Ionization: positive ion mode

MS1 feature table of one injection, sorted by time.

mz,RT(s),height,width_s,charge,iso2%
241.896,700,1.5e1,5,-,-
128.955,701,2.8e1,23,-,-
597.312,702,5.4e1,9,-,-
182.966,703,3.2e1,6,-,-
158.967,704,6.5e1,31,-,-
521.354,704,1.9e1,5,-,-
335.274,705,1.6e1,3,-,-
350.165,705,1.5e1,6,-,-
186.961,706,3.2e1,4,-,-
140.998,707,2.5e1,14,-,-
158.009,707,1.8e1,5,-,-
504.270,707,2.0e1,6,-,-
186.967,709,3.3e1,5,-,-
165.992,709,1.6e1,6,-,-
313.279,710,1.9e1,7,-,-
455.305,710,3.0e1,5,-,-
130.969,710,2.1e1,3,-,-
563.190,711,2.5e1,3,-,-
478.297,711,1.7e1,4,-,-
561.197,712,2.8e1,6,-,-
141.963,713,4.3e1,22,-,-
529.264,713,3.7e1,6,-,-
113.017,713,2.6e1,6,-,-
253.055,713,2.5e1,5,-,-
529.254,713,3.5e1,8,-,-
508.286,714,3.5e1,4,-,-
184.991,714,3.8e1,20,-,-
472.265,714,3.2e1,3,-,-
560.193,715,2.5e1,8,-,-
563.197,715,2.2e1,3,-,-
112.518,716,1.8e1,17,-,-
508.275,716,1.9e1,3,-,-
616.471,717,2.7e1,7,-,-
140.959,718,1.8e1,2,-,-
542.425,718,1.6e1,4,-,-
182.967,718,2.5e1,9,-,-
112.522,718,2.3e1,8,-,-
128.960,718,2.3e1,4,-,-
139.992,719,4.9e1,22,-,-
111.522,719,3.6e1,17,-,-
130.973,720,2.0e1,11,-,-
511.388,720,1.8e1,7,-,-
672.428,720,1.6e1,7,1,-
489.341,721,4.4e1,7,-,-
467.362,721,3.9e1,4,-,-
572.443,721,3.4e1,5,-,-
529.419,721,2.6e1,7,-,-
143.967,722,2.9e1,6,-,-
322.305,722,2.8e1,7,-,-
542.438,722,2.2e1,7,-,-
423.337,722,7.2e1,7,-,-
291.261,722,5.7e1,8,-,-
433.235,722,2.0e1,6,-,-
115.969,723,2.5e1,43,-,-
454.380,723,6.2e1,5,-,-
381.344,723,2.7e1,3,-,-
424.365,724,7.4e1,7,1,-
336.294,724,6.2e1,6,-,-
402.301,724,5.0e1,6,-,-
165.994,724,1.9e1,9,-,-
331.292,724,2.0e1,4,-,-
512.415,724,1.7e1,3,-,-
352.312,725,3.0e1,6,-,-
112.523,725,1.7e1,4,-,-
415.309,725,3.1e1,17,-,-
113.016,726,2.3e1,9,-,-
241.890,726,2.2e1,10,-,-
381.335,726,2.0e1,5,-,-
367.331,726,3.3e1,5,-,-
459.330,726,2.2e1,8,-,-
522.295,727,2.1e1,2,-,-
141.961,727,3.4e1,3,-,-
165.987,727,1.7e1,4,-,-
298.356,727,1.6e1,3,-,-
186.967,728,3.5e1,7,-,-
456.305,728,3.6e1,7,-,-
371.282,728,2.9e1,5,-,-
393.326,728,2.1e1,4,-,-
349.303,729,3.6e1,11,-,-
650.217,729,2.2e1,3,-,-
277.184,729,6.0e1,4,1,-
184.989,730,4.0e1,8,-,-
595.259,730,1.9e1,7,-,-
653.245,730,1.7e1,8,-,-
298.148,730,2.3e1,5,-,-
350.322,730,1.7e1,6,-,-
296.146,731,2.8e1,4,-,-
518.328,731,2.7e1,3,-,-
596.268,731,2.2e1,6,-,-
651.238,731,2.2e1,5,-,-
262.153,731,1.6e1,6,-,-
305.274,731,1.6e1,4,-,-
480.306,732,1.8e1,5,-,-
532.391,732,1.7e1,3,-,-
393.323,732,1.5e1,4,-,-
297.148,733,3.5e1,7,-,-
128.954,733,2.3e1,17,-,-
184.989,734,3.3e1,3,-,-
141.990,734,2.1e1,3,-,-
141.962,735,3.4e1,4,-,-
113.019,735,2.1e1,10,-,-
158.966,735,5.9e1,14,-,-
277.223,736,2.4e1,5,-,-
371.285,736,2.5e1,4,-,-
184.995,737,3.3e1,3,-,-
295.228,737,1.5e1,8,-,-
415.230,738,1.6e1,4,-,-
445.314,738,1.6e1,7,-,-
141.990,739,2.5e1,5,-,-
143.966,740,3.2e1,11,-,-
128.957,740,2.4e1,13,-,-
184.991,740,4.5e1,22,-,-
117.962,740,1.7e1,8,-,-
335.264,741,4.8e1,7,-,-
186.972,741,3.7e1,12,-,-
130.971,741,2.1e1,4,-,-
261.222,741,1.6e1,4,-,-
223.995,742,2.6e1,16,-,-
357.303,742,2.2e1,4,-,-
158.964,742,5.4e1,3,-,-
140.961,742,2.4e1,2,-,-
141.965,743,4.7e1,11,-,-
433.241,744,3.3e1,10,-,-
115.968,745,2.7e1,23,-,-
241.895,745,2.3e1,9,-,-
182.973,748,3.6e1,11,-,-
186.955,748,2.0e1,5,-,-
141.963,749,4.2e1,14,-,-
263.240,749,2.6e1,3,-,-
288.643,750,1.6e1,5,-,-
556.459,750,1.5e1,5,-,-
517.368,750,1.5e1,5,-,-
539.326,751,2.9e1,4,-,-
412.209,751,2.0e1,3,-,-
158.004,751,2.0e1,5,-,-
366.374,751,1.6e1,4,-,-
186.972,751,4.3e1,5,-,-
415.231,751,2.3e1,6,-,-
113.017,752,2.3e1,27,-,-
241.891,753,2.1e1,7,-,-
139.990,754,6.0e1,8,-,-
512.421,755,3.1e1,19,-,-
243.889,755,1.6e1,4,-,-
165.992,755,2.4e1,15,-,-
149.027,756,3.7e1,7,-,-
517.389,756,1.9e1,3,-,-
182.973,758,3.6e1,4,-,-
223.992,759,3.0e1,10,-,-
468.392,759,2.9e1,3,-,-
158.967,759,5.5e1,39,-,-
140.996,759,3.0e1,5,-,-
243.885,759,1.8e1,5,-,-
156.990,760,1.6e1,4,-,-
517.372,760,2.1e1,3,-,-
473.350,761,2.9e1,12,-,-
424.364,761,1.6e1,5,-,-
546.333,762,1.8e1,6,-,-
130.971,763,1.5e1,10,-,-
451.362,764,1.6e1,5,-,-
137.969,764,1.5e1,18,-,-
588.368,765,1.9e1,6,-,-
113.968,765,4.1e1,79,-,-
223.996,766,2.2e1,10,-,-
424.365,766,2.1e1,5,-,-
385.300,766,1.6e1,3,-,-
429.327,767,4.1e1,12,-,-
243.890,767,2.2e1,5,-,-
471.259,768,2.8e1,4,-,-
128.954,769,1.8e1,10,-,-
335.265,770,4.9e1,4,-,-
117.962,770,1.8e1,4,-,-
507.279,770,1.6e1,5,-,-
186.975,770,3.9e1,8,-,-
145.961,770,1.6e1,12,-,-
472.262,770,1.5e1,6,-,-
141.963,771,3.6e1,17,-,-
112.519,771,2.9e1,45,-,-
115.966,772,2.5e1,8,-,-
141.988,772,2.6e1,5,-,-
509.292,773,6.0e1,8,-,-
115.967,774,2.9e1,21,-,-
243.894,774,1.9e1,6,-,-
143.965,775,4.2e1,15,-,-
471.256,775,2.3e1,3,-,-
415.226,775,1.6e1,5,-,-
473.268,776,2.4e1,3,-,-
408.370,776,1.7e1,8,-,-
340.362,777,2.2e1,8,-,-
165.993,777,2.1e1,7,-,-
363.321,777,1.8e1,3,-,-
241.892,777,2.3e1,7,-,-
580.330,778,4.4e1,6,-,-
182.967,778,3.5e1,6,-,-
385.297,778,3.4e1,11,-,-
139.992,779,5.9e1,56,-,-
552.331,779,1.7e1,4,-,-
622.376,780,5.3e1,6,-,-
929.443,780,2.8e1,4,-,-
269.093,780,2.2e1,6,-,-
1031.367,780,1.5e1,7,-,-
533.418,781,5.1e1,5,-,-
303.695,781,4.6e1,5,-,-
900.487,781,3.7e1,3,-,-
975.458,781,2.6e1,4,-,-
749.396,781,1.9e1,7,-,-
271.091,781,5.4e1,5,-,-
903.478,781,3.6e1,4,-,-
968.452,781,2.9e1,11,-,-
589.363,781,2.8e1,5,-,-
140.999,781,2.5e1,8,-,-
241.887,781,1.9e1,8,-,-
587.350,781,1.6e1,7,-,-
977.460,782,2.2e1,5,-,-
140.960,782,2.1e1,9,-,-
976.458,782,1.7e1,3,-,-
678.499,782,1.6e1,4,-,-
182.970,783,4.2e1,6,-,-
154.974,783,2.4e1,5,-,-
570.467,783,1.5e1,6,-,-
165.989,783,2.0e1,5,-,-
145.959,784,1.9e1,3,-,-
385.300,785,1.7e1,4,-,-
223.993,785,2.6e1,14,-,-
667.413,785,1.5e1,5,-,-
184.990,786,4.8e1,14,-,-
467.220,786,3.8e1,4,-,-
969.437,786,2.1e1,7,-,-
243.892,786,2.1e1,8,-,-
493.180,786,1.9e1,3,2,-
145.954,786,1.7e1,2,-,-
875.532,786,4.9e1,3,-,-
892.571,786,4.6e1,6,-,-
928.447,786,2.2e1,8,-,-
864.485,786,1.6e1,4,-,-
184.993,787,4.3e1,5,-,-
855.518,787,3.2e1,5,1,-
929.447,787,2.9e1,4,-,-
551.423,787,2.5e1,4,-,-
587.364,787,2.4e1,4,-,-
903.979,787,1.9e1,4,-,-
333.158,787,1.8e1,4,-,-
128.957,787,1.6e1,10,-,-
902.483,788,6.3e1,4,2,-
900.982,788,2.8e1,10,-,-
186.986,788,2.8e1,3,-,-
975.441,788,2.6e1,3,-,-
616.428,788,1.9e1,4,-,-
137.971,788,1.6e1,7,-,-
353.270,789,5.1e1,6,-,-
158.965,789,3.8e1,10,-,-
101.073,789,2.1e1,5,-,-
898.522,789,1.7e1,3,-,-
340.362,789,3.3e1,13,-,-
829.454,789,2.4e1,4,-,-
165.993,790,2.0e1,6,-,-
112.517,791,2.3e1,6,-,-
186.975,791,3.8e1,5,-,-
223.998,791,3.1e1,6,-,-
526.433,793,2.0e1,5,-,-
140.958,794,1.8e1,7,-,-
182.970,795,3.9e1,3,-,-
141.990,795,3.0e1,6,-,-
243.894,796,2.3e1,7,-,-
115.970,796,2.6e1,13,-,-
435.260,796,1.6e1,4,-,-
313.905,796,1.6e1,7,-,-
141.000,797,3.4e1,16,-,-
223.993,797,2.9e1,6,-,-
165.988,797,2.6e1,7,-,-
145.959,798,2.1e1,15,-,-
112.521,798,2.8e1,8,-,-
140.961,800,1.5e1,6,-,-
138.981,800,1.5e1,8,-,-
142.993,800,1.7e1,6,-,-
141.964,801,4.1e1,15,-,-
113.018,801,3.1e1,41,-,-
112.519,801,3.0e1,11,-,-
261.222,802,5.2e1,6,-,-
100.013,802,1.9e1,13,-,-
262.228,802,1.6e1,4,-,-
705.455,802,1.5e1,2,-,-
261.227,802,4.5e1,5,-,-
335.262,802,2.4e1,4,-,-
154.972,802,2.2e1,16,-,-
417.248,803,2.8e1,10,-,-
526.442,803,1.7e1,4,-,-
182.969,803,4.6e1,8,-,-
141.990,804,3.5e1,10,-,-
615.420,804,1.9e1,4,-,-
186.979,806,3.7e1,3,-,-
141.000,806,3.4e1,6,-,-
223.998,806,2.5e1,5,-,-
482.414,806,1.6e1,15,-,-
141.965,807,3.9e1,5,-,-
115.967,807,2.6e1,3,-,-
113.019,807,2.5e1,3,-,-
243.888,807,2.1e1,4,-,-
182.965,808,4.1e1,4,-,-
474.281,808,2.3e1,4,-,-
492.284,809,4.8e1,12,-,-
565.208,810,2.5e1,9,-,-
113.016,811,2.7e1,3,-,-
443.339,811,2.2e1,4,-,-
271.096,811,1.8e1,4,-,-
531.270,811,3.1e1,10,-,-
505.261,812,7.0e1,9,-,-
338.288,812,3.4e1,3,-,-
991.570,812,2.2e1,6,-,-
291.611,812,1.8e1,6,-,-
541.191,812,3.7e1,7,-,-
537.199,812,3.7e1,12,1,-
340.365,812,1.5e1,4,-,-
302.983,813,5.8e1,10,-,-
529.394,813,3.7e1,7,1,-
417.246,813,2.9e1,10,-,-
300.984,813,2.1e1,4,-,-
304.981,813,2.0e1,5,-,-
291.111,813,1.9e1,5,-,-
184.993,813,5.3e1,5,-,-
270.101,813,4.1e1,10,2,-
616.425,813,3.3e1,6,-,-
448.270,813,3.1e1,6,-,-
965.548,813,3.1e1,8,-,-
578.196,813,2.8e1,10,-,-
992.579,813,1.6e1,4,-,-
633.423,814,3.4e1,5,-,-
599.422,814,2.4e1,6,-,-
165.992,814,1.9e1,11,-,-
290.614,814,3.8e1,12,-,-
617.425,814,2.7e1,4,-,-
536.195,814,2.6e1,10,-,-
271.099,814,2.3e1,10,-,-
464.216,814,1.8e1,10,2,-
540.200,815,2.2e1,11,-,-
243.891,815,2.6e1,7,-,-
991.555,815,1.7e1,3,-,-
141.965,816,3.5e1,5,-,-
291.614,816,1.6e1,10,-,-
541.201,816,4.1e1,4,-,-
223.992,817,2.8e1,12,-,-
290.617,817,2.4e1,4,-,-
241.888,818,3.4e1,4,-,-
448.260,818,2.4e1,5,-,-
534.293,819,3.6e1,5,-,-
182.969,819,5.1e1,12,-,-
141.002,819,3.6e1,13,-,-
112.518,819,2.9e1,6,-,-
241.893,819,2.8e1,7,-,-
165.991,819,2.4e1,3,-,-
145.959,819,2.0e1,8,-,-
141.960,820,2.9e1,4,-,-
101.072,820,1.7e1,8,-,-
447.250,821,3.4e1,3,-,-
186.982,821,3.4e1,5,-,-
615.404,821,2.1e1,5,-,-
399.315,821,1.8e1,8,-,-
165.993,821,2.1e1,16,-,-
241.889,823,2.8e1,7,-,-
101.075,823,1.8e1,12,-,-
277.223,823,7.2e1,3,-,-
143.965,823,4.8e1,46,-,-
182.968,823,4.8e1,11,-,-
333.139,823,4.2e1,5,-,-
633.422,823,2.1e1,5,-,-
278.231,824,2.1e1,3,-,-
607.255,824,3.9e1,3,-,-
245.890,824,1.5e1,4,-,-
138.981,825,1.7e1,4,-,-
336.332,826,6.6e1,6,-,-
140.962,826,1.7e1,10,-,-
113.968,826,2.8e1,13,-,-
158.968,826,2.6e1,20,-,-
101.509,826,1.8e1,4,-,-
435.255,826,1.8e1,8,-,-
145.963,827,2.6e1,5,-,-
747.430,827,2.5e1,9,-,-
545.395,827,5.7e1,4,1,21
141.964,827,4.3e1,14,-,-
417.247,827,3.6e1,12,-,-
781.381,827,2.0e1,4,-,-
747.445,827,1.8e1,4,-,-
491.178,827,1.6e1,6,-,-
468.398,828,1.7e1,3,-,-
145.960,828,1.7e1,4,-,-
100.013,828,1.6e1,9,-,-
280.269,830,4.2e1,5,-,-
468.391,830,1.6e1,4,-,-
241.894,830,2.6e1,2,-,-
429.327,830,2.3e1,3,-,-
142.996,831,2.1e1,6,-,-
138.986,831,1.8e1,5,-,-
746.557,831,1.7e1,7,-,-
112.520,831,4.1e1,28,-,-
223.997,831,3.1e1,6,-,-
115.968,832,3.2e1,24,-,-
245.887,832,1.7e1,5,-,-
243.890,832,3.3e1,10,-,-
223.994,834,3.9e1,5,-,-
141.989,834,4.4e1,5,-,-
140.999,836,4.1e1,15,-,-
